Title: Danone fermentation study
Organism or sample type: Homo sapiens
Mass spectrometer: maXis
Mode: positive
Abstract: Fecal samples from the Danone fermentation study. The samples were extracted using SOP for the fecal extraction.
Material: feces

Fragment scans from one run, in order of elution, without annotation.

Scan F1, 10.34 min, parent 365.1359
90.9776   19; 91.9793   2; 129.9881   1; 158.9643   13; 159.9668   1; 161.0198   1; 226.9511   23; 363.2227   2; 363.2476   1; 365.1370   100

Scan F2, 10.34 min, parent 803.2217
158.9655   4; 226.9498   17; 362.9291   4; 371.2357   2; 430.9157   6; 498.8984   4; 801.2437   7; 801.5161   3; 801.5679   5; 803.2260   100

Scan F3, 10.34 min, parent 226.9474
90.9772   100; 158.9642   23; 184.2015   4; 226.9496   4

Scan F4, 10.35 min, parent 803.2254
136.1117   4; 158.9617   3; 226.9507   11; 362.9279   3; 430.9168   3; 498.9037   5; 801.2229   3; 801.4918   3; 801.5740   5; 803.2231   100

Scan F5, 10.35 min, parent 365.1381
90.9770   14; 105.0324   1; 158.9637   8; 161.0183   2; 226.9507   14; 230.9877   2; 252.1158   1; 345.1810   1; 363.2390   2; 365.1348   100

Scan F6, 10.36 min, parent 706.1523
158.9632   30; 226.9509   79; 362.9232   23; 365.1385   36; 430.9147   49; 498.9036   20; 686.8133   14; 687.1447   26; 704.4818   10; 706.1433   100

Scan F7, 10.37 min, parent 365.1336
90.9766   8; 158.9630   13; 159.9682   1; 226.9509   17; 227.9562   2; 243.0980   2; 363.2161   1; 363.2469   1; 363.2686   1; 365.1356   100

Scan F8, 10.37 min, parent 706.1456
158.9637   15; 226.9523   71; 362.9250   27; 365.1327   38; 430.9100   45; 498.8975   26; 686.1245   12; 687.1373   16; 704.4614   24; 706.1447   100

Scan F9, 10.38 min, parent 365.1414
81.0387   9; 90.9768   92; 158.9625   100; 159.9676   7; 161.0173   8; 162.9904   7; 179.0971   7; 183.1920   6; 226.9485   72; 363.2496   10

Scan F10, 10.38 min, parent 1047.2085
158.9660   17; 226.9516   35; 430.9156   8; 1018.1942   6; 1018.7153   6; 1019.2131   8; 1024.1957   10; 1024.7194   8; 1044.7444   8; 1047.2106   100

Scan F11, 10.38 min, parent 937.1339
158.9643   17; 226.9507   54; 258.9592   7; 273.0995   10; 362.9273   12; 456.8422   7; 566.8964   8; 702.8674   13; 922.6442   8; 937.1370   100

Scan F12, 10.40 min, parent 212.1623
105.0576   4; 130.0862   100; 170.1881   5; 212.1651   48

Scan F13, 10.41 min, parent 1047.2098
87.0480   8; 158.9645   7; 226.9508   26; 362.9307   10; 430.9145   9; 1023.6916   8; 1024.2087   9; 1044.2351   9; 1045.2437   8; 1047.2087   100

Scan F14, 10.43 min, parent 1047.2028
226.9501   14; 430.9205   4; 803.5678   4; 1023.7175   8; 1024.2024   6; 1024.7229   4; 1044.1262   4; 1044.7219   8; 1045.2360   9; 1047.2083   100

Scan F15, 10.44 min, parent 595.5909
90.9758   21; 147.0026   13; 158.9621   17; 184.8893   21; 226.9511   100; 282.2819   27; 294.9416   11; 362.9223   27; 430.9154   20; 537.5339   15

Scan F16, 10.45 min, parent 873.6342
158.9627   5; 226.9520   25; 362.9300   5; 430.9119   12; 559.5190   100; 560.5226   42; 561.5209   6; 634.8841   5

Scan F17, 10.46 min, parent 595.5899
90.9764   19; 158.9401   13; 158.9660   19; 226.9488   100; 282.2851   13; 294.9409   17; 362.9258   22; 534.9092   11; 592.6697   16; 593.5045   13

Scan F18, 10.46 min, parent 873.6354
226.9512   17; 362.9291   4; 430.9143   5; 559.5168   100; 560.5207   48; 561.5201   11; 870.6028   4

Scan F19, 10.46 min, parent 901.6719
158.9623   9; 226.9498   46; 362.9290   9; 430.9085   6; 559.5174   100; 560.5184   31; 561.5263   7; 899.6235   20; 899.9461   16; 900.1343   9

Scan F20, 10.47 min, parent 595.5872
158.9624   41; 184.8896   16; 217.0905   15; 226.9521   100; 294.9363   19; 362.9242   42; 391.8991   16; 531.3118   14; 537.5544   19; 593.3841   15

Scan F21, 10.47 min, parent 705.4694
158.9615   8; 226.9505   31; 294.9357   7; 362.9239   4; 365.1365   4; 430.9148   22; 498.9016   5; 690.1303   4; 703.8055   5; 705.4661   100

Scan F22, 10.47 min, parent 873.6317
226.9506   24; 430.9193   8; 559.5167   100; 560.5173   31; 561.5266   6; 566.8856   5; 820.5474   6

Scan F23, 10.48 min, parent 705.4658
87.0431   6; 158.9634   6; 226.9516   25; 362.9215   8; 365.1349   9; 430.9110   21; 498.9019   8; 566.8844   6; 703.8174   11; 705.4677   100

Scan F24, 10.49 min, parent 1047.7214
226.9534   9; 430.9174   3; 1018.6758   3; 1023.7089   7; 1024.1885   5; 1024.6921   8; 1044.2493   4; 1044.7245   5; 1045.2432   3; 1047.7130   100

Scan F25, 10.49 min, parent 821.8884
226.9521   53; 685.4418   17; 797.5775   16; 802.8871   38; 803.2164   58; 803.5603   49; 803.8765   43; 806.5563   17; 820.2299   24; 821.8878   100

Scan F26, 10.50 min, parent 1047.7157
226.9515   10; 265.9685   2; 1023.6984   5; 1024.1818   3; 1024.6953   4; 1044.2002   4; 1044.7167   6; 1045.2391   3; 1045.7455   3; 1047.7189   100

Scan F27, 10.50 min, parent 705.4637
158.9617   8; 226.9517   53; 294.9454   5; 362.9274   9; 365.1345   10; 430.9117   26; 498.9051   7; 669.4495   4; 703.8097   9; 705.4699   100

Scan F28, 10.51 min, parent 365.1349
90.9751   11; 101.0716   1; 158.9629   18; 162.9979   1; 226.9522   19; 243.1030   1; 245.1091   1; 298.9818   1; 363.2424   1; 365.1358   100

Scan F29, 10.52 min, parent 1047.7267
158.9625   4; 226.9496   14; 362.9238   5; 1023.7072   6; 1024.7130   5; 1025.1952   3; 1044.7491   4; 1045.2366   3; 1045.7449   4; 1047.7222   100

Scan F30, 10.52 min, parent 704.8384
158.9634   41; 175.1338   12; 198.1202   10; 226.9509   100; 294.9451   13; 305.8648   13; 362.9289   19; 365.1320   18; 430.9105   42; 690.4727   18
